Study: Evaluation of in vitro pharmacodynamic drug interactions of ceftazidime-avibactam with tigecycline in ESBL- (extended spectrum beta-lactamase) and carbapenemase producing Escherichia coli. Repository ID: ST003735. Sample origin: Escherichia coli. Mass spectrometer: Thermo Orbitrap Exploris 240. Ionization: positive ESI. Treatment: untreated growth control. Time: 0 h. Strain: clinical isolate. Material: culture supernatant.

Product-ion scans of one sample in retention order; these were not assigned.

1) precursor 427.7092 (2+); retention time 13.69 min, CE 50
[137.1053,74] / [155.0454,135] / [166.2952,73] / [228.3950,188] / [228.4263,999] / [244.1628,90] / [483.1976,225] / [611.2531,172] / [838.2707,78]

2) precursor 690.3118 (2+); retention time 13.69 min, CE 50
[143.0813,412] / [171.0764,738] / [203.6017,408] / [228.4079,999] / [228.4336,642] / [526.7969,355]

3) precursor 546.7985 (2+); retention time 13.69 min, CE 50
[127.0867,945] / [129.1033,636] / [131.9402,412] / [228.4190,999] / [521.4241,464] / [741.8682,473]

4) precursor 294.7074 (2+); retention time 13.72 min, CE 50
[69.0699,66] / [72.0807,999] / [74.0602,58] / [83.6579,49] / [84.0444,53] / [84.0807,759] / [86.0964,483] / [90.2116,56] / [94.5978,70] / [111.7460,47] / [129.1022,666] / [130.0862,79] / [147.1133,76] / [185.1643,68] / [194.9487,51] / [203.0307,56] / [216.0540,46] / [228.4004,168] / [228.4324,206] / [230.1501,60] / [357.2897,51] / [513.8749,48]

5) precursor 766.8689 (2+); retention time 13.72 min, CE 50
[159.0775,170] / [171.0761,163] / [186.1233,196] / [204.8903,151] / [228.4016,999] / [228.4338,949] / [1090.5183,457]

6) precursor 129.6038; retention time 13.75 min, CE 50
[56.0494,30] / [84.0444,41] / [84.0807,999]

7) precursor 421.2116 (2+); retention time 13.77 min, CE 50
[90.2482,309] / [95.0428,271] / [103.9944,383] / [104.7007,293] / [128.3104,303] / [221.8799,314] / [228.3990,639] / [228.4304,999] / [258.1984,300]

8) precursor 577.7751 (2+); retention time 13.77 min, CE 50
[129.1016,261] / [143.0809,189] / [156.4437,172] / [171.0760,264] / [173.2576,185] / [228.4080,999] / [388.2159,292] / [465.2177,252]

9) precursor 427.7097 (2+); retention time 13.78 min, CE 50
[89.5304,89] / [105.5452,92] / [109.8769,95] / [110.0711,140] / [136.7504,101] / [144.4982,99] / [153.5255,92] / [228.4069,999] / [228.4387,253] / [462.7080,96] / [646.0966,108] / [734.6893,94]

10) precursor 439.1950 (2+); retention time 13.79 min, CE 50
[104.9263,144] / [122.9366,123] / [124.0392,795] / [125.0721,146] / [127.3999,108] / [129.1021,204] / [228.4172,999] / [340.7584,115] / [476.4274,132] / [673.3188,285]

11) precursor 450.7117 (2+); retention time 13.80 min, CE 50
[184.4210,332] / [187.1070,510] / [211.0670,366] / [211.6870,339] / [228.4073,999] / [365.7659,351] / [540.9196,402] / [747.9651,367]

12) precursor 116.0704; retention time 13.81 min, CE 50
[70.0650,999] / [116.0705,223]

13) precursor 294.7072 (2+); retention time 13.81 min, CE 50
[69.0699,32] / [72.0807,999] / [73.0840,22] / [74.0598,25] / [83.5385,23] / [84.0446,31] / [84.0806,639] / [86.0963,493] / [94.1930,22] / [113.7959,25] / [129.1022,638] / [130.0863,82] / [147.1129,79] / [167.0620,22] / [185.1654,84] / [212.1383,35] / [217.4088,26] / [228.3971,122] / [228.4296,273] / [230.1507,94] / [275.2078,47] / [376.2559,65] / [489.3396,39]

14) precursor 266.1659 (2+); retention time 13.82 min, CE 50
[63.8303,40] / [67.0541,45] / [70.0653,125] / [77.2195,37] / [84.0806,999] / [86.0965,57] / [95.3134,35] / [99.4680,35] / [110.0715,207] / [115.9886,42] / [125.8334,33] / [129.1019,55] / [133.3201,36] / [175.1192,82] / [228.4111,845] / [228.4426,91] / [249.1345,72] / [250.3172,45] / [256.9232,39] / [288.2010,36] / [290.1463,120] / [306.9669,45] / [403.2276,55]

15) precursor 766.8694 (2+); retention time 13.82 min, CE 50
[186.1231,51] / [228.4231,999] / [288.0074,44] / [347.2058,46] / [356.6768,43] / [596.3426,52] / [709.4953,50] / [898.5396,59] / [908.7766,59] / [1091.5393,61]

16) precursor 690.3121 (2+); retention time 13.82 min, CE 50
[143.0805,202] / [171.0757,175] / [187.1086,323] / [209.3485,138] / [228.4180,999] / [423.2499,139] / [770.3594,150] / [918.0399,143]

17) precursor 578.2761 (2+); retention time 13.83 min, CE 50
[130.0861,188] / [171.0768,259] / [194.9165,187] / [207.2058,185] / [228.3983,396] / [228.4292,999] / [271.7620,167] / [304.4539,178] / [322.4471,175] / [386.1157,200] / [388.2197,217] / [507.0395,180] / [929.4453,245] / [949.2595,202]

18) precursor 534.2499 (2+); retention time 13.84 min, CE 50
[139.8737,96] / [228.4240,999] / [481.2562,149] / [718.3715,141]

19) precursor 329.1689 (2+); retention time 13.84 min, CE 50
[70.0650,338] / [79.6036,166] / [84.0443,999] / [84.0808,551] / [85.8492,165] / [102.0549,159] / [107.4418,149] / [129.1019,302] / [172.1073,199] / [207.4789,155] / [208.4946,178] / [228.4265,819] / [381.8061,179] / [410.8485,175] / [474.3853,170]

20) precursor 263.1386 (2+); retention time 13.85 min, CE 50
[56.0494,54] / [70.0650,999] / [75.0951,50] / [76.1466,54] / [82.0165,50] / [84.0807,226] / [86.0960,109] / [87.6150,48] / [110.0712,293] / [120.2156,48] / [129.1026,55] / [150.7428,51] / [178.6590,52] / [228.4278,200] / [516.1208,46]

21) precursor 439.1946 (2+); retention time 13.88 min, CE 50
[93.3249,172] / [120.4838,188] / [124.0392,380] / [129.1026,208] / [200.6220,176] / [206.2330,176] / [228.3595,211] / [228.4172,999] / [228.4635,164] / [444.4299,195] / [544.4742,217]

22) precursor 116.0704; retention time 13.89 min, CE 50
[70.0650,999] / [116.0705,220]

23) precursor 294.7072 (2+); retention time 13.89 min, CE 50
[72.0806,885] / [77.0423,142] / [84.0807,999] / [86.0963,921] / [94.0757,155] / [129.1018,721] / [146.9898,150] / [172.3479,152] / [228.3954,299] / [228.4263,850] / [387.0705,176] / [477.0399,149]

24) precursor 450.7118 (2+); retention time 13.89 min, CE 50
[126.3934,210] / [130.7226,196] / [153.6909,222] / [186.7123,165] / [228.4256,999] / [266.4781,182] / [299.3729,197] / [328.4505,233]

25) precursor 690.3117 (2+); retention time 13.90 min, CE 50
[143.0822,334] / [155.0811,121] / [171.0768,360] / [180.8527,125] / [184.1081,137] / [187.1074,752] / [197.1036,168] / [228.4173,999] / [357.1780,327] / [448.1974,192] / [454.2260,471] / [499.2347,132] / [524.2279,139] / [628.2690,265] / [669.0262,123] / [798.3329,286] / [1045.8993,129] / [1065.4567,164] / [1097.7603,131]

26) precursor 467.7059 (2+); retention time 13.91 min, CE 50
[113.0701,149] / [116.9563,98] / [124.0392,753] / [143.0813,147] / [177.6054,125] / [228.3948,166] / [228.4251,999] / [278.0143,101] / [412.5744,104] / [698.8183,112] / [730.3455,383] / [817.4844,111] / [833.3900,123]

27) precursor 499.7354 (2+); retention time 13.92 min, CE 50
[149.4045,101] / [228.3947,163] / [228.4257,999] / [285.7886,99] / [480.7786,90]

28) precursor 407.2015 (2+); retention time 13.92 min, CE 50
[86.0602,999] / [89.2815,495] / [124.4502,464] / [152.3337,517] / [228.4240,967] / [278.9729,490] / [506.5442,457] / [563.7920,598] / [727.2925,582]

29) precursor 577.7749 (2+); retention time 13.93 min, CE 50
[228.3866,837] / [228.3978,999] / [228.4462,842] / [240.8987,302] / [318.2278,285] / [1023.2742,293]

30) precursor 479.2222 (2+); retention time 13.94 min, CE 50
[101.0711,400] / [143.4486,408] / [155.0824,438] / [180.5858,368] / [228.4043,999] / [228.4329,816] / [295.0331,384] / [385.8758,400] / [560.5256,377] / [714.3159,621]

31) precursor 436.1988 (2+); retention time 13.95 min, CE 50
[183.6580,249] / [187.1086,218] / [195.4626,255] / [197.0635,204] / [218.2395,208] / [228.4045,999] / [228.4355,460] / [233.1943,253] / [308.8131,213] / [411.7986,228] / [666.9158,231] / [750.0139,220]

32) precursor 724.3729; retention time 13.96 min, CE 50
[86.0601,231] / [112.0870,261] / [127.0864,222] / [169.1086,354] / [244.1294,326] / [286.0745,137] / [383.6696,139] / [511.2538,260] / [707.3472,336] / [724.3688,999]

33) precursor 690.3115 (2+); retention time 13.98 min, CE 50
[143.0817,530] / [153.1494,205] / [155.0816,205] / [169.1091,237] / [171.0770,467] / [174.1178,200] / [187.1079,999] / [209.0983,180] / [228.4025,496] / [228.4320,454] / [290.6349,174] / [313.8294,197] / [382.7780,179] / [454.2307,539] / [628.2703,343] / [798.3333,381] / [895.3907,235] / [926.3991,292] / [1165.5330,250]

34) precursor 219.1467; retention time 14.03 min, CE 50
[56.0494,47] / [60.0443,31] / [74.0600,41] / [84.0807,999] / [85.0839,991] / [86.0963,23] / [129.1020,23] / [130.1058,41] / [131.0901,27] / [148.1163,24] / [202.1271,65]

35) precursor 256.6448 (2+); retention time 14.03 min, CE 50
[57.0574,36] / [59.1526,39] / [62.8394,36] / [70.0652,225] / [72.6650,40] / [82.7768,37] / [84.0807,783] / [85.0399,50] / [98.0596,416] / [98.0964,999] / [110.0713,184] / [111.0923,46] / [112.0755,73] / [123.5387,39] / [126.0549,106] / [127.2390,36] / [129.1027,92] / [139.0861,268] / [168.0896,50] / [175.6789,37] / [190.0521,40] / [211.1441,48] / [223.1429,368] / [228.4072,112] / [240.1707,59]

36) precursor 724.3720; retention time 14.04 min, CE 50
[112.0869,263] / [117.9673,134] / [127.0867,266] / [144.0656,99] / [147.0766,156] / [169.1090,220] / [207.0488,93] / [238.9370,115] / [511.2497,297] / [624.8015,112] / [707.3444,247] / [724.3712,999]

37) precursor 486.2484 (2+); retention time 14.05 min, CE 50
[129.1027,106] / [161.0182,80] / [228.4175,999] / [253.9795,84] / [288.5118,78] / [369.3938,85] / [428.2983,79]

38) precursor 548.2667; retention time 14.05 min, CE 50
[70.0651,643] / [84.0808,999] / [92.0046,252] / [120.0791,281] / [129.1023,376] / [134.8725,290] / [147.1137,321] / [191.0562,330] / [224.1656,280]

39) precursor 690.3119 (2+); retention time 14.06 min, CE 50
[143.0816,292] / [146.9932,198] / [171.0766,336] / [173.7579,215] / [187.1074,999] / [201.9667,200] / [214.6456,200] / [225.8167,202] / [228.4143,444] / [235.1909,221] / [254.9413,220] / [268.7217,183] / [299.1262,206] / [357.1798,292] / [454.2302,422] / [481.0130,219] / [481.2312,198] / [624.2974,216] / [628.2748,280] / [756.3282,216] / [926.4051,313] / [937.5739,193]

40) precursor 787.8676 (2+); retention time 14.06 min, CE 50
[168.0379,381] / [171.0756,498] / [175.9948,338] / [176.7501,372] / [228.4047,556] / [316.3939,350] / [417.0352,425] / [486.1231,374] / [551.8619,468] / [674.8331,446] / [787.8760,999] / [1305.4171,492]

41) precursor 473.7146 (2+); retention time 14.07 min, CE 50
[133.2323,144] / [138.9967,133] / [150.4542,128] / [194.5423,131] / [228.4173,999] / [280.9524,123] / [462.7737,130]

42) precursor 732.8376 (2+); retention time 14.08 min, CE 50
[228.4072,999] / [228.4387,300] / [245.5780,130] / [437.7647,128] / [1086.5043,183]

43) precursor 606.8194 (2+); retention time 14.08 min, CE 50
[129.1025,313] / [130.0872,226] / [149.7990,216] / [165.1958,165] / [171.0773,287] / [228.3962,384] / [228.4272,999] / [328.5779,197] / [388.2135,224] / [588.1793,204] / [797.4332,533]

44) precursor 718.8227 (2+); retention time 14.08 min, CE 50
[171.0775,160] / [204.6939,139] / [228.3692,219] / [228.4237,999] / [228.4792,173] / [261.5562,159] / [302.3507,149] / [339.1563,129] / [415.6790,140] / [443.6246,147] / [444.7375,140] / [562.9070,146] / [1024.3954,145]

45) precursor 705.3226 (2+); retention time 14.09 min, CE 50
[155.0814,153] / [168.1134,127] / [177.8173,124] / [228.4177,999] / [472.5814,137] / [492.8997,121] / [514.8539,130] / [874.6946,120] / [1289.3843,158]

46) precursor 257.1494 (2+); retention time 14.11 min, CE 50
[58.5387,34] / [67.0543,45] / [70.0651,227] / [76.5455,36] / [83.0603,52] / [84.0807,669] / [86.0967,37] / [98.0601,410] / [98.0963,999] / [110.0712,391] / [112.0765,49] / [126.0548,81] / [129.1025,110] / [139.0867,159] / [156.0767,49] / [167.4493,34] / [168.0908,54] / [171.3500,40] / [195.1488,46] / [196.3627,33] / [223.1436,213] / [228.4175,249] / [231.2818,41] / [240.1707,52] / [471.6137,35]

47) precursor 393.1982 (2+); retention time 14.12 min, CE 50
[84.0805,901] / [86.0599,500] / [108.2269,78] / [129.1016,161] / [130.0868,239] / [136.0864,86] / [147.1121,96] / [153.0655,190] / [195.0762,265] / [200.3211,78] / [228.4051,999] / [228.4374,435] / [370.1855,125] / [398.1781,191] / [568.2508,118] / [611.2797,145]

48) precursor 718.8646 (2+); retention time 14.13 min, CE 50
[171.0772,224] / [187.1080,254] / [208.3607,102] / [218.0184,94] / [228.4056,966] / [228.4374,382] / [252.4333,99] / [609.4916,102] / [625.3130,119] / [625.8096,126] / [718.8632,999]

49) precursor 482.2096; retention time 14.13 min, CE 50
[84.0808,999] / [129.1019,178] / [251.0599,103] / [395.3659,103]

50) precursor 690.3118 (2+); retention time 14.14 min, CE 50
[185.3871,118] / [228.3986,554] / [228.4310,999] / [471.4601,171] / [741.7411,148]

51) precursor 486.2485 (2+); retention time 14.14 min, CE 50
[129.1024,214] / [145.0599,197] / [173.0555,235] / [175.1186,161] / [228.3969,355] / [228.4292,999] / [305.3773,150] / [311.2737,136] / [331.2111,262] / [364.7067,251]
